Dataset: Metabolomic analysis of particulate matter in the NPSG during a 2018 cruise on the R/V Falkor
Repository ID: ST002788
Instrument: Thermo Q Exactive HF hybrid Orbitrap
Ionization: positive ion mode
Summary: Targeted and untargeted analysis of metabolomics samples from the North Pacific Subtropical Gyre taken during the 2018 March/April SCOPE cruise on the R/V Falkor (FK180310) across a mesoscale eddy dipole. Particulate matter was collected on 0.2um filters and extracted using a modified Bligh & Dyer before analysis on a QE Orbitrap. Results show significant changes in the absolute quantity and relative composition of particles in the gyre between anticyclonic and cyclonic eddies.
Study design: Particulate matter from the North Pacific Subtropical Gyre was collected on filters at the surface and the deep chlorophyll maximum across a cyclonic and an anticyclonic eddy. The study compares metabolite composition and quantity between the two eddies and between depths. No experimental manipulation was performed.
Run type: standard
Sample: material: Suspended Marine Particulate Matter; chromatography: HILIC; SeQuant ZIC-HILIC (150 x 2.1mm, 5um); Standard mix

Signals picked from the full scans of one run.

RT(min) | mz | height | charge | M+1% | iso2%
6.67 | 198.149 | 4.1e4 | - | - | -
6.69 | 242.150 | 2.1e5 | - | - | -
6.69 | 112.087 | 5.8e4 | - | - | -
6.69 | 114.067 | 5.5e4 | - | - | -
6.69 | 112.084 | 5.4e4 | - | - | -
6.69 | 115.557 | 4.9e4 | - | - | -
6.69 | 90.055 | 4.8e4 | - | - | -
6.70 | 113.046 | 5.9e4 | - | - | -
6.70 | 105.066 | 5.1e4 | - | - | -
6.72 | 167.154 | 5.2e4 | - | - | -
6.72 | 192.102 | 4.9e4 | - | - | -
6.72 | 318.155 | 4.8e4 | - | - | -
6.72 | 450.270 | 4.8e4 | - | - | -
6.73 | 396.037 | 7.4e4 | - | - | -
6.73 | 329.158 | 5.2e4 | - | - | -
6.73 | 275.149 | 4.3e4 | - | - | -
6.73 | 136.076 | 4.3e4 | - | - | -
6.73 | 166.083 | 3.9e4 | - | - | -
6.75 | 133.099 | 2.5e5 | - | - | -
6.75 | 227.315 | 5.0e4 | - | - | -
6.75 | 185.026 | 4.2e4 | - | - | -
6.76 | 138.066 | 5.0e4 | - | - | -
6.76 | 341.196 | 4.9e4 | - | - | -
6.78 | 87.094 | 1.1e5 | - | - | -
6.78 | 85.065 | 6.1e4 | - | - | -
6.78 | 151.148 | 5.3e4 | - | - | -
6.78 | 177.113 | 5.2e4 | - | - | -
6.78 | 267.977 | 4.9e4 | - | - | -
6.81 | 172.097 | 8.2e4 | - | - | -
6.81 | 311.185 | 6.0e4 | - | - | -
6.81 | 277.199 | 5.4e4 | - | - | -
6.81 | 137.027 | 5.1e4 | - | - | -
6.81 | 165.127 | 4.5e4 | - | - | -
6.81 | 153.127 | 4.2e4 | - | - | -
6.81 | 234.077 | 4.0e4 | - | - | -
6.82 | 154.123 | 4.4e4 | - | - | -
6.84 | 291.070 | 7.4e4 | - | - | -
6.84 | 199.133 | 5.0e4 | - | - | -
6.86 | 220.118 | 5.7e4 | - | - | -
6.86 | 337.205 | 4.8e4 | - | - | -
6.86 | 162.009 | 4.8e4 | - | - | -
6.86 | 179.143 | 4.5e4 | - | - | -
6.87 | 251.164 | 3.9e4 | - | - | -
6.89 | 212.128 | 1.2e5 | - | - | -
6.89 | 193.021 | 6.2e4 | - | - | -
6.89 | 251.128 | 4.7e4 | - | - | -
6.89 | 129.066 | 4.7e4 | - | - | -
6.89 | 112.084 | 4.2e4 | - | - | -
6.90 | 222.134 | 6.0e4 | - | - | -
6.90 | 207.138 | 5.3e4 | - | - | -
6.90 | 149.060 | 4.0e4 | - | - | -
6.92 | 97.040 | 4.1e4 | - | - | -
6.93 | 269.088 | 2.3e5 | - | - | -
6.93 | 138.136 | 4.9e4 | - | - | -
6.93 | 360.202 | 3.8e4 | - | - | -
6.95 | 139.143 | 1.6e5 | - | - | -
6.95 | 126.103 | 4.1e4 | - | - | -
6.95 | 127.062 | 3.9e4 | - | - | -
6.96 | 245.121 | 5.7e4 | - | - | -
6.96 | 356.937 | 4.3e4 | - | - | -
6.98 | 93.138 | 4.9e4 | - | - | -
6.98 | 173.081 | 4.8e4 | - | - | -
6.98 | 332.170 | 4.6e4 | - | - | -
6.99 | 244.118 | 4.6e4 | - | - | -
7.03 | 394.244 | 4.6e4 | - | - | -
7.03 | 143.070 | 4.3e4 | - | - | -
7.04 | 175.079 | 8.5e4 | - | - | -
7.04 | 96.081 | 4.4e4 | - | - | -
7.04 | 136.076 | 4.0e4 | - | - | -
7.06 | 231.123 | 5.4e4 | - | - | -
7.06 | 183.138 | 5.0e4 | - | - | -
7.06 | 114.066 | 4.0e4 | - | - | -
7.07 | 84.045 | 6.9e4 | - | - | -
7.07 | 150.091 | 6.0e4 | - | - | -
7.07 | 292.139 | 5.9e4 | - | - | -
7.07 | 243.207 | 4.4e4 | - | - | -
7.07 | 134.118 | 4.2e4 | - | - | -
7.07 | 308.207 | 4.2e4 | - | - | -
7.07 | 152.047 | 4.0e4 | - | - | -
7.07 | 408.259 | 3.8e4 | - | - | -
7.09 | 251.164 | 4.3e4 | - | - | -
7.10 | 133.032 | 1.3e5 | - | - | -
7.10 | 396.970 | 4.2e4 | - | - | -
7.10 | 166.082 | 4.0e4 | - | - | -
7.12 | 244.191 | 5.1e4 | - | - | -
7.12 | 216.124 | 4.5e4 | - | - | -
7.12 | 227.212 | 4.2e4 | - | - | -
7.12 | 85.077 | 3.8e4 | - | - | -
7.13 | 130.050 | 2.2e5 | - | - | -
7.13 | 136.051 | 1.4e5 | - | - | -
7.13 | 231.028 | 1.0e5 | - | - | -
7.13 | 275.099 | 5.1e4 | - | - | -
7.13 | 102.055 | 5.0e4 | - | - | -
7.13 | 256.263 | 4.6e4 | - | - | -
7.13 | 290.269 | 4.1e4 | - | - | -
7.13 | 177.091 | 4.0e4 | - | - | -
7.15 | 205.090 | 1.5e5 | - | - | -
7.15 | 244.118 | 4.6e4 | - | - | -
7.16 | 198.149 | 4.8e4 | - | - | -
7.19 | 234.072 | 5.0e4 | - | - | -
7.21 | 199.133 | 4.5e4 | - | - | -
7.21 | 390.212 | 4.2e4 | - | - | -
7.22 | 347.145 | 1.2e5 | - | - | -
7.22 | 188.038 | 1.2e5 | - | - | -
7.22 | 116.002 | 4.8e4 | - | - | -
7.22 | 297.170 | 4.6e4 | - | - | -
7.22 | 198.008 | 4.1e4 | - | - | -
7.22 | 394.243 | 3.7e4 | - | - | -
7.24 | 225.079 | 1.1e5 | - | - | -
7.24 | 223.096 | 4.5e4 | - | - | -
7.25 | 198.087 | 6.3e4 | - | - | -
7.27 | 177.132 | 7.0e4 | - | - | -
7.27 | 150.103 | 4.0e4 | - | - | -
7.28 | 186.113 | 2.5e5 | - | - | -
7.28 | 311.185 | 5.8e4 | - | - | -
7.28 | 127.062 | 5.1e4 | - | - | -
7.28 | 310.186 | 4.7e4 | - | - | -
7.30 | 205.097 | 8.9e4 | - | - | -
7.31 | 199.006 | 4.5e4 | - | - | -
7.31 | 192.138 | 3.9e4 | - | - | -
7.31 | 83.038 | 3.7e4 | - | - | -
7.33 | 239.164 | 4.8e4 | - | - | -
7.33 | 242.020 | 4.3e4 | - | - | -
7.34 | 188.071 | 1.1e5 | - | - | -
7.34 | 85.077 | 5.8e4 | - | - | -
7.34 | 108.081 | 4.6e4 | - | - | -
7.34 | 183.161 | 4.3e4 | - | - | -
7.34 | 153.066 | 4.1e4 | - | - | -
7.34 | 390.249 | 3.9e4 | - | - | -
7.36 | 178.123 | 4.9e4 | - | - | -
7.36 | 313.164 | 3.9e4 | - | - | -
7.37 | 161.092 | 7.7e4 | - | - | -
7.37 | 133.101 | 5.8e4 | - | - | -
7.37 | 153.102 | 5.1e4 | - | - | -
7.37 | 119.069 | 4.8e4 | - | - | -
7.37 | 102.067 | 3.8e4 | - | - | -
7.39 | 177.058 | 5.6e4 | - | - | -
7.39 | 137.082 | 4.8e4 | - | - | -
7.39 | 172.181 | 4.4e4 | - | - | -
7.39 | 223.096 | 4.2e4 | - | - | -
7.39 | 294.191 | 4.2e4 | - | - | -
7.42 | 141.031 | 1.3e5 | - | - | -
7.43 | 172.133 | 6.3e4 | - | - | -
7.43 | 96.045 | 5.9e4 | - | - | -
7.43 | 105.066 | 4.7e4 | - | - | -
7.43 | 200.128 | 4.0e4 | - | - | -
7.43 | 97.040 | 3.7e4 | - | - | -
7.45 | 174.113 | 1.9e5 | - | - | -
7.45 | 220.118 | 5.9e4 | - | - | -
7.45 | 85.065 | 4.2e4 | - | - | -
7.46 | 278.211 | 5.5e4 | - | - | -
7.46 | 203.092 | 4.5e4 | - | - | -
7.46 | 199.133 | 4.2e4 | - | - | -
7.46 | 154.098 | 4.0e4 | - | - | -
7.46 | 243.207 | 3.8e4 | - | - | -
7.48 | 231.123 | 5.3e4 | - | - | -
7.48 | 96.081 | 4.7e4 | - | - | -
7.48 | 313.143 | 4.7e4 | - | - | -
7.48 | 126.103 | 4.5e4 | - | - | -
7.49 | 174.039 | 1.5e5 | - | - | -
7.49 | 185.081 | 1.3e5 | - | - | -
7.49 | 168.102 | 9.7e4 | - | - | -
7.49 | 198.113 | 7.1e4 | - | - | -
7.49 | 135.030 | 6.6e4 | - | - | -
7.49 | 129.066 | 6.5e4 | - | - | -
7.49 | 177.036 | 6.2e4 | - | - | -
7.49 | 115.059 | 5.3e4 | - | - | -
7.49 | 374.217 | 4.9e4 | - | - | -
7.49 | 167.154 | 4.3e4 | - | - | -
7.51 | 176.092 | 1.4e5 | - | - | -
7.51 | 165.064 | 9.6e4 | - | - | -
7.51 | 256.079 | 7.2e4 | - | - | -
7.51 | 146.092 | 5.6e4 | - | - | -
7.51 | 108.081 | 4.6e4 | - | - | -
7.51 | 141.066 | 4.3e4 | - | - | -
7.51 | 159.065 | 4.1e4 | - | - | -
7.52 | 370.963 | 7.4e4 | - | - | -
7.52 | 163.111 | 5.1e4 | - | - | -
7.55 | 128.071 | 1.3e5 | - | - | -
7.55 | 88.040 | 6.3e4 | - | - | -
7.55 | 157.097 | 5.7e4 | - | - | -
7.55 | 312.910 | 5.4e4 | - | - | -
7.55 | 171.121 | 5.3e4 | - | - | -
7.57 | 221.084 | 9.3e4 | - | - | -
7.57 | 280.176 | 5.6e4 | - | - | -
7.57 | 91.543 | 4.8e4 | - | - | -
7.58 | 85.077 | 6.8e4 | - | - | -
7.58 | 128.954 | 4.5e4 | - | - | -
7.58 | 115.087 | 4.2e4 | - | - | -
7.60 | 241.030 | 9.9e4 | - | - | -
7.60 | 261.134 | 5.8e4 | - | - | -
7.60 | 275.149 | 5.0e4 | - | - | -
7.61 | 111.039 | 5.6e4 | - | - | -
7.61 | 138.103 | 4.9e4 | - | - | -
7.61 | 138.066 | 4.8e4 | - | - | -
7.63 | 176.111 | 1.7e5 | - | - | -
7.63 | 123.964 | 8.0e4 | - | - | -
7.63 | 338.217 | 5.5e4 | - | - | -
7.63 | 199.181 | 5.2e4 | - | - | -
7.64 | 145.050 | 6.0e4 | - | - | -
7.64 | 294.155 | 6.0e4 | - | - | -
7.66 | 318.112 | 5.8e4 | - | - | -
7.66 | 198.008 | 5.0e4 | - | - | -
7.66 | 244.118 | 4.8e4 | - | - | -
7.66 | 222.149 | 4.6e4 | - | - | -
7.66 | 284.295 | 4.4e4 | - | - | -
7.66 | 141.000 | 3.7e4 | - | - | -
7.67 | 350.181 | 5.2e4 | - | - | -
7.67 | 498.951 | 3.8e4 | - | - | -
7.69 | 166.082 | 5.6e4 | - | - | -
7.69 | 199.006 | 5.6e4 | - | - | -
7.69 | 127.050 | 4.5e4 | - | - | -
7.70 | 122.032 | 2.1e5 | - | - | -
7.70 | 299.149 | 5.7e4 | - | - | -
7.70 | 406.243 | 4.5e4 | - | - | -
7.70 | 267.977 | 4.4e4 | - | - | -
7.72 | 190.144 | 1.6e5 | - | - | -
7.72 | 184.108 | 1.4e5 | - | - | -
7.72 | 95.050 | 7.8e4 | - | - | -
7.72 | 90.055 | 6.0e4 | - | - | -
7.72 | 259.008 | 5.6e4 | - | - | -
7.72 | 152.047 | 4.9e4 | - | - | -
7.72 | 341.196 | 4.8e4 | - | - | -
7.72 | 162.009 | 4.7e4 | - | - | -
7.72 | 85.065 | 4.6e4 | - | - | -
7.72 | 136.076 | 4.0e4 | - | - | -
7.73 | 151.148 | 5.0e4 | - | - | -
7.73 | 266.160 | 4.8e4 | - | - | -
7.73 | 227.212 | 4.5e4 | - | - | -
7.73 | 198.149 | 4.3e4 | - | - | -
7.75 | 397.973 | 1.1e5 | - | - | -
7.75 | 112.084 | 4.4e4 | - | - | -
7.75 | 224.128 | 4.2e4 | - | - | -
7.75 | 311.185 | 3.9e4 | - | - | -
7.76 | 130.098 | 5.3e4 | - | - | -
7.76 | 227.312 | 5.1e4 | - | - | -
7.78 | 167.054 | 2.0e5 | - | - | -
7.78 | 206.139 | 6.3e4 | - | - | -
7.78 | 316.175 | 5.3e4 | - | - | -
7.78 | 135.067 | 4.8e4 | - | - | -
7.78 | 96.045 | 4.7e4 | - | - | -
7.78 | 115.059 | 4.2e4 | - | - | -
7.78 | 390.212 | 3.8e4 | - | - | -
7.79 | 85.029 | 8.2e4 | - | - | -
7.79 | 96.081 | 3.9e4 | - | - | -
7.81 | 209.154 | 4.6e4 | - | - | -
7.81 | 97.040 | 4.6e4 | - | - | -
7.81 | 294.191 | 4.0e4 | - | - | -
7.82 | 394.244 | 5.6e4 | - | - | -
7.82 | 197.995 | 4.5e4 | - | - | -
7.84 | 256.263 | 3.9e4 | - | - | -
7.84 | 222.149 | 3.9e4 | - | - | -
7.87 | 183.033 | 5.3e4 | - | - | -
7.87 | 244.118 | 5.3e4 | - | - | -
7.87 | 140.067 | 4.1e4 | - | - | -
7.88 | 165.062 | 8.4e4 | - | - | -
7.90 | 229.107 | 4.6e4 | - | - | -
7.90 | 225.148 | 4.1e4 | - | - | -
7.91 | 222.134 | 4.4e4 | - | - | -
7.93 | 186.160 | 1.4e5 | - | - | -
7.93 | 165.064 | 1.2e5 | - | - | -
7.93 | 239.985 | 1.0e5 | - | - | -
7.93 | 216.005 | 6.5e4 | - | - | -
7.93 | 272.149 | 5.0e4 | - | - | -
7.93 | 223.096 | 4.5e4 | - | - | -
7.94 | 303.155 | 4.1e4 | - | - | -
7.94 | 332.170 | 4.0e4 | - | - | -
7.96 | 191.074 | 1.5e5 | - | - | -
7.96 | 169.061 | 8.8e4 | - | - | -
7.96 | 252.144 | 4.9e4 | - | - | -
7.96 | 251.128 | 4.6e4 | - | - | -
7.96 | 222.109 | 4.3e4 | - | - | -
7.97 | 326.844 | 5.7e4 | - | - | -
7.97 | 172.133 | 4.6e4 | - | - | -
7.97 | 157.979 | 3.8e4 | - | - | -
7.97 | 99.041 | 3.8e4 | - | - | -
7.99 | 73.077 | 3.0e5 | - | - | -
7.99 | 90.092 | 2.8e5 | - | - | -
7.99 | 126.103 | 2.4e5 | - | - | -
7.99 | 113.108 | 2.2e5 | - | - | -
7.99 | 130.098 | 1.9e5 | - | - | -
7.99 | 272.970 | 1.9e5 | - | - | -
7.99 | 219.989 | 1.9e5 | - | - | -
7.99 | 112.087 | 1.9e5 | - | - | -
7.99 | 221.023 | 1.9e5 | - | - | -
7.99 | 80.980 | 1.3e5 | - | - | -
7.99 | 223.987 | 1.3e5 | - | - | -
7.99 | 115.087 | 1.1e5 | - | - | -
7.99 | 114.066 | 9.8e4 | - | - | -
7.99 | 88.051 | 9.4e4 | - | - | -
7.99 | 154.134 | 8.7e4 | - | - | -
7.99 | 267.976 | 6.5e4 | - | - | -
7.99 | 236.953 | 6.3e4 | - | - | -
7.99 | 154.098 | 6.2e4 | - | - | -
7.99 | 127.050 | 5.5e4 | - | - | -
7.99 | 152.047 | 5.4e4 | - | - | -
7.99 | 223.021 | 5.4e4 | - | - | -
7.99 | 100.040 | 5.0e4 | - | - | -
7.99 | 105.066 | 4.8e4 | - | - | -
8.00 | 237.987 | 2.4e5 | - | - | -
8.00 | 229.138 | 7.9e4 | - | - | -
8.00 | 354.051 | 5.6e4 | - | - | -
8.00 | 299.149 | 4.0e4 | - | - | -
8.02 | 239.095 | 5.3e4 | - | - | -
8.02 | 125.130 | 4.9e4 | - | - | -
8.03 | 198.124 | 1.5e5 | - | - | -
8.03 | 238.988 | 1.0e5 | - | - | -
8.03 | 105.045 | 4.2e4 | - | - | -
8.03 | 144.052 | 4.2e4 | - | - | -
8.03 | 137.060 | 3.8e4 | - | - | -
8.05 | 187.108 | 7.3e4 | - | - | -
8.05 | 269.175 | 4.4e4 | - | - | -
8.05 | 153.102 | 4.3e4 | - | - | -
8.05 | 259.118 | 4.0e4 | - | - | -
8.06 | 80.132 | 2.0e5 | - | - | -
8.06 | 275.091 | 8.1e4 | - | - | -
8.06 | 414.980 | 5.7e4 | - | - | -
8.06 | 177.091 | 4.3e4 | - | - | -
8.08 | 85.077 | 5.2e4 | - | - | -
8.08 | 97.040 | 4.7e4 | - | - | -
8.08 | 216.124 | 4.6e4 | - | - | -
8.08 | 112.040 | 4.6e4 | - | - | -
8.08 | 247.166 | 4.4e4 | - | - | -
8.08 | 156.983 | 4.0e4 | - | - | -
8.09 | 240.998 | 4.9e4 | - | - | -
8.09 | 199.133 | 4.6e4 | - | - | -
8.09 | 147.117 | 4.3e4 | - | - | -
8.11 | 257.186 | 1.2e5 | - | - | -
8.11 | 123.394 | 4.1e4 | - | - | -
8.11 | 141.000 | 4.0e4 | - | - | -
8.12 | 165.063 | 1.2e5 | - | - | -
8.14 | 126.035 | 5.9e4 | - | - | -
8.14 | 147.113 | 5.3e4 | - | - | -
8.14 | 140.067 | 5.1e4 | - | - | -
8.14 | 110.084 | 4.9e4 | - | - | -
8.14 | 202.108 | 4.4e4 | - | - | -
8.14 | 196.133 | 4.3e4 | - | - | -
8.14 | 173.081 | 4.2e4 | - | - | -
8.14 | 279.001 | 4.0e4 | - | - | -
8.15 | 350.181 | 5.2e4 | - | - | -
8.15 | 229.107 | 4.6e4 | - | - | -
8.17 | 156.079 | 9.6e4 | - | - | -
8.17 | 318.112 | 6.9e4 | - | - | -
8.17 | 98.069 | 4.7e4 | - | - | -
8.19 | 216.086 | 5.3e4 | - | - | -
8.19 | 112.084 | 5.0e4 | - | - | -
8.19 | 227.312 | 4.9e4 | - | - | -
8.19 | 382.243 | 4.9e4 | - | - | -
8.19 | 224.128 | 4.7e4 | - | - | -
8.19 | 163.112 | 4.5e4 | - | - | -
8.19 | 197.995 | 4.4e4 | - | - | -
8.19 | 149.060 | 4.1e4 | - | - | -
8.22 | 204.159 | 9.9e4 | - | - | -
8.23 | 283.973 | 1.1e5 | - | - | -
8.23 | 179.054 | 6.7e4 | - | - | -
8.25 | 182.024 | 6.9e4 | - | - | -
8.25 | 354.051 | 4.6e4 | - | - | -
8.25 | 294.155 | 4.4e4 | - | - | -
8.25 | 172.133 | 4.4e4 | - | - | -
8.25 | 119.069 | 4.2e4 | - | - | -
8.25 | 232.118 | 3.9e4 | - | - | -
8.26 | 243.016 | 4.8e4 | - | - | -
8.26 | 239.164 | 4.8e4 | - | - | -
8.26 | 436.254 | 4.7e4 | - | - | -
8.26 | 222.149 | 4.3e4 | - | - | -
8.26 | 287.968 | 4.0e4 | - | - | -
8.28 | 285.971 | 1.3e5 | - | - | -
8.28 | 241.960 | 4.9e4 | - | - | -
8.28 | 244.118 | 4.7e4 | - | - | -
8.28 | 106.038 | 4.4e4 | - | - | -
8.28 | 89.060 | 3.9e4 | - | - | -
8.29 | 244.944 | 2.6e5 | 1 | 23 | 21
8.29 | 284.099 | 2.4e5 | - | - | -
8.29 | 204.964 | 1.9e5 | - | - | -
8.29 | 165.064 | 1.2e5 | - | - | -
8.29 | 188.952 | 7.5e4 | - | - | -
8.29 | 137.056 | 6.7e4 | - | - | -
8.29 | 288.934 | 6.7e4 | - | - | -
8.29 | 283.906 | 5.8e4 | - | - | -
8.29 | 243.958 | 5.0e4 | - | - | -
8.29 | 226.946 | 4.0e4 | - | - | -
8.31 | 187.955 | 6.5e4 | - | - | -
8.31 | 286.936 | 5.4e4 | - | - | -
8.32 | 194.118 | 2.8e5 | - | - | -
8.32 | 127.087 | 2.7e5 | - | - | -
8.32 | 140.082 | 2.7e5 | - | - | -
8.32 | 181.170 | 2.4e5 | - | - | -
8.32 | 103.087 | 2.2e5 | - | - | -
8.32 | 130.098 | 2.1e5 | - | - | -
8.32 | 413.987 | 2.0e5 | - | - | -
8.32 | 128.082 | 1.8e5 | - | - | -
8.32 | 225.207 | 1.8e5 | - | - | -
8.32 | 113.071 | 1.7e5 | - | - | -
8.32 | 115.087 | 1.5e5 | - | - | -
8.32 | 210.160 | 1.5e5 | - | - | -
8.32 | 158.081 | 1.5e5 | - | - | -
8.32 | 179.997 | 1.5e5 | - | - | -
8.32 | 73.077 | 1.5e5 | - | - | -
8.32 | 101.108 | 1.4e5 | - | - | -
8.32 | 194.085 | 1.4e5 | - | - | -
